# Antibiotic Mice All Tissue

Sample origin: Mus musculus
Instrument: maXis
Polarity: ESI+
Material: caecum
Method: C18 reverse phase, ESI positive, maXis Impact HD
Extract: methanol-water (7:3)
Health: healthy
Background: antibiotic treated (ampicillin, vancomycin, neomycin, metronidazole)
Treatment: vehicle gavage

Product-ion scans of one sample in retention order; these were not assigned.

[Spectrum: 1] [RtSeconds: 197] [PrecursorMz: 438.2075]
#peak_mz	RA
86.098	339
104.053	278
110.073	261
120.079	263
129.103	590
136.076	320
143.118	309
171.075	287
177.056	319
185.163	1000
186.125	229
199.107	439
204.135	254
219.075	344
223.154	183
227.102	574
247.080	199
269.153	190
301.151	187
318.178	188
357.181	442
405.203	202

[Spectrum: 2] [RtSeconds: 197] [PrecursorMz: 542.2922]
#peak_mz	RA
86.097	263
143.118	165
175.117	422
177.058	214
187.104	180
187.142	359
199.181	516
201.124	272
213.123	371
215.109	163
215.141	181
227.102	172
227.169	226
228.136	197
229.117	263
229.154	1000
244.166	177
288.201	346
296.149	163
310.174	250
316.157	202
357.172	207

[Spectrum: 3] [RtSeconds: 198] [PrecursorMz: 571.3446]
#peak_mz	RA
86.099	51
129.102	58
136.077	71
141.105	50
145.098	288
155.080	58
162.055	61
173.092	547
183.149	62
187.108	57
188.033	55
201.119	116
213.084	52
215.137	53
227.141	65
228.136	51
229.154	1000
230.158	175
243.133	54
245.079	104
272.158	257
300.188	80

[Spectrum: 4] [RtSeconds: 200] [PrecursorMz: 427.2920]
#peak_mz	RA
86.098	66
104.108	238
116.075	85
120.084	68
125.000	112
129.106	39
136.075	124
148.057	33
171.100	42
175.119	35
184.074	1000
185.076	59
185.166	58
201.123	55
209.098	43
212.102	93
213.100	36
215.140	282
229.155	34
235.118	39
245.139	73
258.106	36

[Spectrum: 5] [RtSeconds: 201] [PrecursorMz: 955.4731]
#peak_mz	RA
215.136	78
268.164	114
269.171	36
288.118	39
316.109	40
454.228	39
456.180	29
474.181	121
475.183	55
482.298	263
483.298	99
555.288	49
573.245	31
642.283	77
643.290	32
713.352	83
723.330	111
724.327	45
741.342	1000
742.342	362
743.353	70
955.469	356

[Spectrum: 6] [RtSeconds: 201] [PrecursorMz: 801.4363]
#peak_mz	RA
203.102	577
215.138	167
243.133	115
274.139	241
286.175	234
326.170	188
344.182	193
357.213	215
397.207	569
415.218	775
416.219	113
468.243	294
486.256	596
487.259	153
500.307	149
510.290	227
528.302	595
571.347	142
581.329	289
599.337	1000
600.342	361
801.431	144

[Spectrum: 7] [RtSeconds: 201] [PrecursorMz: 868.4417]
#peak_mz	RA
169.098	52
215.138	152
268.165	164
269.170	31
339.203	68
387.153	104
441.204	48
454.235	57
468.253	49
482.298	179
486.219	37
525.266	36
555.245	112
556.243	36
583.269	41
626.318	91
627.318	34
636.300	40
654.310	1000
655.314	304
656.315	59
868.445	348

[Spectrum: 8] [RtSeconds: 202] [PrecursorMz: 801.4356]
#peak_mz	RA
203.102	600
215.138	201
243.133	187
274.138	278
286.175	277
314.171	197
326.169	228
344.182	230
357.211	179
397.209	589
415.219	744
416.226	186
468.245	303
486.256	577
500.305	184
510.293	167
528.303	583
571.347	168
581.331	276
599.341	1000
600.344	281
801.439	170

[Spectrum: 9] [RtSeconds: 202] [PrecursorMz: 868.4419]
#peak_mz	RA
169.095	78
215.138	183
216.139	41
268.165	241
339.202	67
340.214	38
387.156	122
441.199	40
454.230	78
468.243	62
482.301	169
483.302	62
525.262	55
555.237	163
556.245	49
626.315	154
636.294	65
654.308	1000
655.311	304
656.318	54
866.483	68
868.442	278

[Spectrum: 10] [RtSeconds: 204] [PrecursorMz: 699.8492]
#peak_mz	RA
116.072	132
129.102	191
155.079	109
187.106	109
187.143	94
207.062	186
213.123	95
229.152	1000
230.157	103
252.134	100
258.152	89
264.120	90
323.206	100
351.203	185
357.254	110
362.168	106
431.176	90
438.234	115
544.252	112
679.313	98
697.385	101
699.850	176

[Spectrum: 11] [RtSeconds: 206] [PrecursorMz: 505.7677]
#peak_mz	RA
110.073	47
129.102	143
136.074	36
187.106	38
212.108	30
224.117	44
229.154	1000
230.158	147
231.096	26
231.167	32
235.082	145
236.085	36
252.109	228
253.107	39
272.084	27
290.102	33
350.107	42
357.246	51
367.137	88
419.138	29
454.163	42
505.763	54

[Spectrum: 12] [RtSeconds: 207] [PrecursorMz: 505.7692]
#peak_mz	RA
84.083	43
110.073	80
116.069	62
120.087	74
129.101	190
172.037	49
183.145	44
222.069	41
224.119	68
226.110	48
229.150	1000
230.159	124
235.081	117
252.109	213
253.084	49
253.110	57
260.194	55
272.084	56
350.099	54
367.122	67
385.175	55
505.765	80

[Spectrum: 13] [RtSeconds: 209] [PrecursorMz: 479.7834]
#peak_mz	RA
86.099	141
130.085	49
147.114	84
185.164	1000
186.166	116
187.069	77
187.107	105
201.120	60
202.083	87
213.158	311
229.118	89
246.179	73
249.123	48
300.154	195
301.150	55
328.185	127
333.211	194
414.199	64
415.194	51
447.252	168
448.261	49
468.246	52

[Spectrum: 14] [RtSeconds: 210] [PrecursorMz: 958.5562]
#peak_mz	RA
147.110	32
186.079	29
190.053	34
201.125	28
216.091	31
292.202	28
334.088	29
399.224	33
407.180	30
442.218	34
473.261	36
512.311	47
631.375	31
632.386	30
713.376	29
714.337	32
741.324	31
770.415	36
944.370	31
955.487	30
956.504	31
958.560	1000

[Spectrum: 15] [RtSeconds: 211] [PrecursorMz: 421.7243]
#peak_mz	RA
86.099	106
91.056	67
119.050	73
120.082	70
124.087	448
129.101	92
136.076	1000
137.080	89
147.043	135
173.128	248
183.148	137
201.123	111
211.142	86
227.107	131
237.124	70
244.133	102
253.130	78
281.121	136
340.194	424
341.195	69
355.156	85
394.206	69

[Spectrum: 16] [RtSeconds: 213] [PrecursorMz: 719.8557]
#peak_mz	RA
173.130	134
175.119	100
201.124	190
240.131	111
285.115	92
290.150	88
303.132	128
315.170	110
361.185	212
368.161	84
398.206	245
416.215	235
455.221	67
499.250	148
517.256	96
535.226	71
628.340	1000
629.346	226
630.300	131
630.338	103
648.305	222
719.853	458

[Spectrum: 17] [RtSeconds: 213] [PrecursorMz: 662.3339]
#peak_mz	RA
145.042	103
187.068	121
200.142	239
201.124	230
203.105	131
213.125	119
228.135	116
229.118	290
229.155	1000
230.158	212
318.117	153
414.147	182
432.155	344
500.236	108
517.250	160
527.229	119
528.212	276
545.236	345
546.240	181
643.323	105
659.347	111
660.387	149

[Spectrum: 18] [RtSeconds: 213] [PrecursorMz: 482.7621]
#peak_mz	RA
86.099	110
120.080	112
136.076	224
159.078	88
173.129	108
177.053	108
184.073	117
185.165	735
186.166	116
187.071	210
187.143	1000
188.144	88
199.179	90
202.083	110
209.078	161
213.162	200
215.139	536
226.116	138
234.120	159
308.196	96
386.167	93
425.211	112

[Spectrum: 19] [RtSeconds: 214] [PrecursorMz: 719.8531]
#peak_mz	RA
173.128	191
175.118	95
201.122	193
240.136	132
292.124	75
303.130	162
361.181	224
388.223	109
398.200	195
416.219	106
481.238	88
499.250	183
517.207	76
531.286	75
535.223	100
575.819	80
628.341	1000
629.343	365
630.293	118
648.302	123
711.354	86
719.856	471

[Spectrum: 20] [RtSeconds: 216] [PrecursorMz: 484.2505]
#peak_mz	RA
110.071	87
116.071	89
118.049	76
120.083	138
136.075	206
145.026	261
146.162	89
147.041	82
157.100	79
163.038	176
177.053	1000
178.056	101
187.106	100
197.129	97
220.097	332
234.109	297
235.116	82
251.139	79
267.103	79
305.186	74
308.193	113
309.196	107

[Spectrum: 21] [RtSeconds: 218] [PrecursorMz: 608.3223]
#peak_mz	RA
101.073	630
120.082	304
231.114	796
244.166	589
249.122	1000
250.129	194
259.105	720
263.141	260
276.134	646
277.117	444
294.145	231
310.209	180
319.192	169
347.187	269
373.206	192
387.167	872
388.170	188
405.174	538
406.232	204
502.253	563
568.295	352
601.311	306

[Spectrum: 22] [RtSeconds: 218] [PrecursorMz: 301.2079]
#peak_mz	RA
86.079	68
86.099	245
87.098	70
110.073	112
112.087	89
115.087	125
116.072	229
128.105	64
130.098	68
136.075	107
144.083	113
147.041	105
155.115	96
156.113	278
158.092	240
173.126	886
174.130	68
175.120	1000
199.181	294
271.179	218
272.180	64
288.204	236

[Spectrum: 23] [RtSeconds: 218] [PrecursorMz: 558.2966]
#peak_mz	RA
127.087	136
136.075	128
155.080	209
159.091	162
160.082	170
162.055	804
174.053	133
190.050	1000
201.123	140
205.101	333
208.060	939
215.139	160
229.154	161
233.094	226
244.126	128
279.133	144
316.081	199
329.189	186
334.091	153
352.100	126
357.176	124
533.283	140

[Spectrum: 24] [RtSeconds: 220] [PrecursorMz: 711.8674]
#peak_mz	RA
185.165	163
208.059	30
213.162	99
229.154	1000
230.157	125
328.187	55
415.217	27
711.870	34

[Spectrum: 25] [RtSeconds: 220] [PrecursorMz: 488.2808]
#peak_mz	RA
116.074	306
120.079	225
129.103	396
130.086	214
136.077	531
147.112	519
159.095	164
175.117	298
177.053	389
183.148	718
199.144	746
201.126	274
211.146	625
227.138	1000
229.151	252
244.075	166
259.103	183
263.143	371
310.170	182
314.137	166
357.176	203
454.240	323

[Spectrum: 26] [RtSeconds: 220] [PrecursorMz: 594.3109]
#peak_mz	RA
116.072	280
129.103	225
136.076	149
143.080	203
161.093	782
187.144	172
189.087	1000
199.106	194
213.121	226
215.138	146
226.115	205
227.102	452
229.151	337
246.182	191
263.135	278
299.139	196
356.144	270
469.229	147
500.272	601
500.771	226
501.775	143
531.309	186

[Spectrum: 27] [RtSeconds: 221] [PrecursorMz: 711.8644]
#peak_mz	RA
175.112	35
177.056	47
185.163	102
186.167	67
190.054	32
200.147	32
203.102	32
207.067	38
208.059	54
213.158	148
229.154	1000
230.156	180
231.103	33
263.140	84
300.160	40
328.187	106
329.188	46
334.093	38
351.181	37
500.244	40
710.334	36
711.862	53

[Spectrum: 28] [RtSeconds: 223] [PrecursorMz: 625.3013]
#peak_mz	RA
120.082	75
136.074	31
187.107	284
188.111	27
215.139	47
217.099	35
222.099	39
235.109	46
263.138	50
274.118	86
335.176	28
393.972	71
411.198	44
455.988	47
475.994	59
477.992	53
478.993	42
540.009	139
541.010	68
558.025	48
622.031	1000
623.037	341

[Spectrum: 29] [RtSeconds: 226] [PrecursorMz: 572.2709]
#peak_mz	RA
86.098	366
120.082	764
136.078	1000
183.121	180
187.108	220
193.097	744
199.181	645
201.130	365
207.113	695
215.139	167
217.162	186
221.093	447
227.175	920
229.115	174
229.174	176
235.106	243
243.137	235
265.153	255
290.116	215
301.147	174
308.118	173
356.215	369

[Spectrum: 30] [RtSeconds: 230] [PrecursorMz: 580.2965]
#peak_mz	RA
86.098	587
175.075	199
201.124	268
203.064	415
203.139	671
227.103	303
229.153	183
263.141	219
288.157	260
298.137	572
299.146	255
316.150	359
317.162	208
331.198	189
355.161	1000
367.151	191
385.171	603
403.183	422
442.194	639
498.260	302
516.270	190
557.294	588

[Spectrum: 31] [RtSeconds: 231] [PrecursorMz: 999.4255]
#peak_mz	RA
147.110	169
159.091	183
234.142	1000
235.144	155
272.121	226
274.099	174
369.131	138
387.148	721
420.222	602
545.233	392
573.232	694
574.227	374
630.248	743
631.248	201
632.262	141
760.368	172
793.310	556
794.313	288
817.391	284
850.344	208
931.420	266
999.428	426

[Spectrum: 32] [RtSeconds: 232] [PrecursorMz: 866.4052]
#peak_mz	RA
116.070	79
120.084	98
159.097	113
192.063	104
207.072	115
213.118	82
229.163	131
260.144	76
263.146	110
316.152	73
322.099	73
328.186	99
333.191	182
352.094	76
443.208	77
447.217	73
491.258	160
492.282	79
847.356	101
848.389	89
864.404	89
866.407	1000

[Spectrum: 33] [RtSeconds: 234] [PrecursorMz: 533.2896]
#peak_mz	RA
110.069	140
112.080	118
116.072	442
120.081	436
130.088	471
132.063	128
136.075	328
159.086	125
173.127	112
177.055	377
178.052	116
197.166	137
199.107	212
199.182	115
213.088	150
215.142	118
225.159	1000
231.114	124
243.169	215
245.147	374
253.154	351
263.139	521

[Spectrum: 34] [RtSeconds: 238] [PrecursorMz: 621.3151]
#peak_mz	RA
116.072	148
120.082	125
218.103	685
229.153	99
244.167	123
245.113	94
263.139	248
313.177	185
331.187	480
331.954	132
332.195	100
341.217	147
359.185	181
393.971	196
413.974	137
415.973	146
455.988	192
475.994	170
477.991	456
540.010	1000
541.010	121
558.022	326

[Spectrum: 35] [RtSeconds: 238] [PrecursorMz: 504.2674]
#peak_mz	RA
86.099	248
116.072	257
120.079	265
129.100	245
147.114	173
159.095	230
177.057	173
187.107	277
188.103	151
195.086	199
213.158	599
221.132	161
226.118	155
229.153	1000
231.172	229
241.153	260
249.122	208
249.161	154
260.198	345
263.139	495
277.115	201
331.080	885

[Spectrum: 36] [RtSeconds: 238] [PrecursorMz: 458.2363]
#peak_mz	RA
86.099	319
104.108	446
110.073	123
116.068	105
120.082	512
129.102	308
136.043	188
136.075	186
147.044	103
147.114	157
162.095	87
172.073	109
175.097	85
177.056	93
184.073	1000
185.075	151
197.132	128
217.098	121
217.140	119
229.158	122
315.137	101
456.232	202

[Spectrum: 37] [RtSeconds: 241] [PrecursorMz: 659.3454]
#peak_mz	RA
132.105	65
159.092	42
187.145	131
188.146	36
215.139	1000
216.141	39
229.154	46
233.150	169
261.161	50
300.120	42
302.166	90
316.177	48
344.183	54
401.163	40
447.262	96
514.249	35
532.263	220
533.261	48
544.305	39
558.328	35
559.320	34
657.390	57

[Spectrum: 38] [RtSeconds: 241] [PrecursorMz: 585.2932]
#peak_mz	RA
108.042	33
116.070	45
120.084	70
122.059	54
138.056	134
148.040	24
166.051	1000
167.054	105
170.117	23
181.098	55
201.126	30
213.124	29
251.142	53
261.164	46
263.144	24
277.153	24
279.135	26
295.167	239
296.169	47
297.155	35
541.272	34
585.296	171

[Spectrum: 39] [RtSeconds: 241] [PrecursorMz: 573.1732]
#peak_mz	RA
116.070	31
120.081	44
136.078	25
162.055	1000
163.057	93
164.058	47
175.038	60
185.166	32
190.050	358
191.052	57
192.061	28
199.183	29
201.122	43
207.063	182
208.061	112
213.161	27
215.142	36
222.075	113
228.131	25
229.121	50
263.137	36
334.091	29

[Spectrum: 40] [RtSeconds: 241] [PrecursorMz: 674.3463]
#peak_mz	RA
120.077	51
146.061	58
175.121	51
187.144	137
190.046	53
200.132	55
208.066	60
215.139	1000
216.141	94
217.159	48
229.153	156
239.135	46
263.132	46
284.186	45
340.180	51
385.212	54
413.202	138
433.244	124
480.292	66
511.281	46
600.288	51
674.353	86

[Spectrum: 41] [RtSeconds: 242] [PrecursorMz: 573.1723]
#peak_mz	RA
109.032	39
120.087	41
136.083	65
143.122	37
162.055	1000
163.059	95
175.034	46
177.054	43
183.150	46
185.163	55
188.040	40
190.049	344
191.054	62
199.108	43
199.186	61
200.143	51
201.124	56
207.065	196
208.059	110
215.137	48
222.074	93
262.069	46

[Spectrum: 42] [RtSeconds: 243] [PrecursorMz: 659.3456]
#peak_mz	RA
130.085	51
132.104	57
136.074	54
187.107	52
187.147	155
201.094	55
201.123	120
207.070	72
215.138	1000
227.104	52
229.125	51
233.150	80
285.147	58
302.167	104
310.178	109
316.186	55
349.192	55
357.179	60
447.226	78
532.262	52
555.297	52
657.286	64

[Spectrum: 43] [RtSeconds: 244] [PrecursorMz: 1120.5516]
#peak_mz	RA
162.056	49
177.060	51
204.098	44
207.066	74
208.057	53
380.147	74
398.167	126
493.233	86
497.239	43
628.334	828
629.335	278
630.340	52
651.360	56
705.306	52
741.408	114
742.414	92
870.457	61
890.392	112
891.420	68
989.469	115
990.471	59
1120.556	1000

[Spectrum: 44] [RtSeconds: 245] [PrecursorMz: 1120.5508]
#peak_mz	RA
208.059	32
380.142	32
398.174	38
493.224	79
497.233	114
590.272	49
628.330	746
629.338	209
630.331	45
651.365	53
705.308	64
741.408	87
742.400	31
890.398	116
891.378	73
892.410	39
972.431	39
989.464	184
990.466	72
991.471	32
1102.547	44
1120.554	1000

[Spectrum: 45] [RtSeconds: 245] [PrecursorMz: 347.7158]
#peak_mz	RA
86.099	353
110.072	1000
120.082	143
129.101	150
132.100	243
147.044	173
171.112	161
175.124	214
178.134	463
195.111	130
223.155	695
224.156	144
225.117	214
233.136	137
242.154	186
251.107	171
251.148	857
252.145	194
299.145	161
316.180	129
344.173	652
345.193	169

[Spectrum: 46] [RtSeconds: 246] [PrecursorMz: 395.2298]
#peak_mz	RA
86.098	207
120.081	1000
143.120	496
144.122	185
157.097	147
167.082	605
171.112	365
173.128	165
175.113	208
182.117	190
185.095	441
186.092	162
201.125	134
217.130	378
245.130	497
251.149	133
314.152	596
315.158	139
318.180	433
332.158	361
359.272	161
377.276	138

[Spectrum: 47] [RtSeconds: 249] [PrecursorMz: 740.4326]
#peak_mz	RA
86.098	197
189.120	382
200.101	159
212.102	249
242.151	230
296.193	317
299.170	225
300.156	266
317.180	663
325.187	185
385.240	237
436.211	130
453.240	352
513.293	248
524.279	174
566.325	182
628.338	140
641.356	1000
642.357	462
643.362	143
726.410	539
727.411	137

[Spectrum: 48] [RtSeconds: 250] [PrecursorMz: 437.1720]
#peak_mz	RA
84.083	90
86.098	94
110.069	112
120.078	136
143.119	138
147.042	292
148.048	99
175.110	89
213.116	86
217.085	94
263.084	87
316.063	103
346.072	106
348.083	238
349.073	169
350.071	125
360.083	84
366.097	109
378.100	1000
379.096	281
420.141	273
437.177	146

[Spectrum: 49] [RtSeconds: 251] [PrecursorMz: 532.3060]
#peak_mz	RA
116.069	199
120.082	304
121.083	120
129.107	115
136.078	98
139.112	92
143.117	238
145.025	224
169.133	138
171.114	194
177.053	1000
183.109	162
201.120	139
211.141	103
215.137	497
219.111	94
223.140	147
233.162	152
263.081	97
337.180	118
450.291	93
451.293	104

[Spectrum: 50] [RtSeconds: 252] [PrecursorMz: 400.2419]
#peak_mz	RA
86.099	155
120.082	1000
121.083	146
130.083	90
136.074	101
143.115	357
144.123	128
147.113	150
157.093	206
171.110	180
173.129	232
175.122	123
178.051	107
185.091	413
201.123	104
212.137	141
217.129	106
254.155	105
255.146	220
272.174	96
280.164	102
298.177	140

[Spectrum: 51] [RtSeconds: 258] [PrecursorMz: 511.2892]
#peak_mz	RA
120.084	134
126.022	120
145.029	144
147.114	83
171.115	114
171.150	495
177.055	1000
178.062	93
199.146	433
201.122	87
213.088	75
219.150	85
231.109	97
233.165	88
245.186	80
261.156	120
270.111	80
270.180	240
359.196	256
398.215	103
416.220	229
470.220	79

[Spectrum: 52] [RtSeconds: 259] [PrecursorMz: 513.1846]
#peak_mz	RA
120.080	41
126.022	115
143.119	40
145.027	189
147.117	29
149.057	29
177.054	1000
178.059	91
185.091	28
185.133	31
201.124	27
208.060	55
209.132	26
211.145	27
213.081	28
213.157	55
215.142	27
227.139	52
233.164	28
319.239	40
337.251	103
462.265	73

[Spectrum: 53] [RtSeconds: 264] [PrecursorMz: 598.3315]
#peak_mz	RA
110.070	97
120.080	89
129.102	92
136.082	110
199.186	90
201.121	136
215.139	170
229.154	111
243.108	90
263.142	108
269.160	104
311.172	121
337.256	243
338.255	136
396.189	114
400.270	213
462.270	1000
463.271	177
464.274	106
480.269	181
486.244	87
498.287	186

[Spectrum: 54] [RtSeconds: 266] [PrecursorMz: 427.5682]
#peak_mz	RA
86.099	73
110.072	70
120.082	529
129.101	156
147.114	70
162.090	119
197.130	121
207.112	1000
208.116	135
215.138	393
235.108	84
243.137	61
244.129	160
244.164	366
245.170	71
249.119	76
277.117	91
315.163	77
334.141	65
343.232	62
396.221	75
414.230	84

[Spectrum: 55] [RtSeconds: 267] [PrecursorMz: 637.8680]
#peak_mz	RA
120.081	55
136.076	57
199.143	157
199.180	492
200.183	133
207.109	95
213.123	77
213.159	96
227.175	1000
228.174	79
229.153	61
235.104	77
247.113	54
263.138	73
312.225	59
326.245	488
327.242	94
364.158	60
376.221	55
425.314	180
588.375	72
589.383	56

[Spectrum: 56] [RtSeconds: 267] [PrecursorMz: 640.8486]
#peak_mz	RA
136.080	90
171.145	71
175.120	53
199.146	138
199.180	395
200.181	68
207.115	87
213.159	72
227.176	1000
228.180	178
235.109	130
244.167	81
312.226	61
326.244	607
327.247	104
362.212	57
364.154	101
425.306	123
426.321	129
475.303	66
489.309	56
588.376	62

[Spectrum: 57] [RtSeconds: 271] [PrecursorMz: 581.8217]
#peak_mz	RA
86.097	281
175.119	147
185.163	1000
186.168	194
200.146	95
207.060	80
213.134	73
213.159	355
228.140	213
229.116	76
229.142	76
234.123	255
259.106	277
263.139	113
293.210	82
327.198	182
358.219	79
372.190	90
464.279	97
474.275	176
575.325	112
579.347	117

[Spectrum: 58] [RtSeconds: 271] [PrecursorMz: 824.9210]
#peak_mz	RA
127.034	28
174.055	33
177.053	37
195.057	30
203.102	1000
204.106	196
207.059	27
208.066	27
228.143	29
229.154	60
233.085	27
244.095	29
244.129	31
295.223	41
300.085	35
316.185	105
377.129	36
415.190	29
635.811	27
658.836	72
823.367	29
824.910	32

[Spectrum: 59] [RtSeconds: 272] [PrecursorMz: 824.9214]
#peak_mz	RA
136.075	21
187.107	27
192.069	20
203.102	1000
204.104	66
227.171	25
228.144	25
229.152	120
274.111	21
311.225	36
316.084	21
316.186	114
318.100	23
352.094	21
392.214	22
416.235	29
723.877	23
724.386	33
824.930	32

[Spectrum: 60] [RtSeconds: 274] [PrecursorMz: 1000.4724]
#peak_mz	RA
159.117	71
207.062	125
213.118	60
229.156	925
230.154	216
301.098	57
306.206	56
337.213	54
352.098	65
392.217	209
462.264	1000
463.274	393
464.270	145
465.267	69
480.280	402
481.286	121
482.273	66
489.309	69
498.287	569
499.289	135
516.296	275
517.300	85

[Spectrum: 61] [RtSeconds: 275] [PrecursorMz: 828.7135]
#peak_mz	RA
86.097	25
136.077	79
159.093	76
201.085	52
203.103	174
216.135	32
226.122	30
229.154	1000
230.156	139
254.113	98
272.119	60
274.104	114
387.151	180
388.147	44
392.221	73
393.211	26
462.255	28
463.267	24
545.234	31
573.231	57
574.230	31
630.255	88

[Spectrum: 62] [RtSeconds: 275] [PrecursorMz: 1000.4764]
#peak_mz	RA
161.097	63
174.057	63
177.053	95
192.066	73
207.068	69
229.152	1000
230.157	172
300.085	65
319.252	72
369.118	81
374.242	71
392.203	108
460.272	80
462.267	450
463.270	139
480.279	521
481.286	143
489.309	377
498.299	184
499.295	95
516.298	217
533.309	62

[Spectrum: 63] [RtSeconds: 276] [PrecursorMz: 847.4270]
#peak_mz	RA
177.056	132
207.061	134
219.148	645
247.143	1000
248.145	264
331.210	374
332.208	173
374.243	162
394.212	182
475.245	200
477.226	142
509.239	566
510.245	254
523.267	181
541.345	764
542.342	178
594.330	152
610.279	163
622.329	557
623.327	132
723.382	230
847.427	405
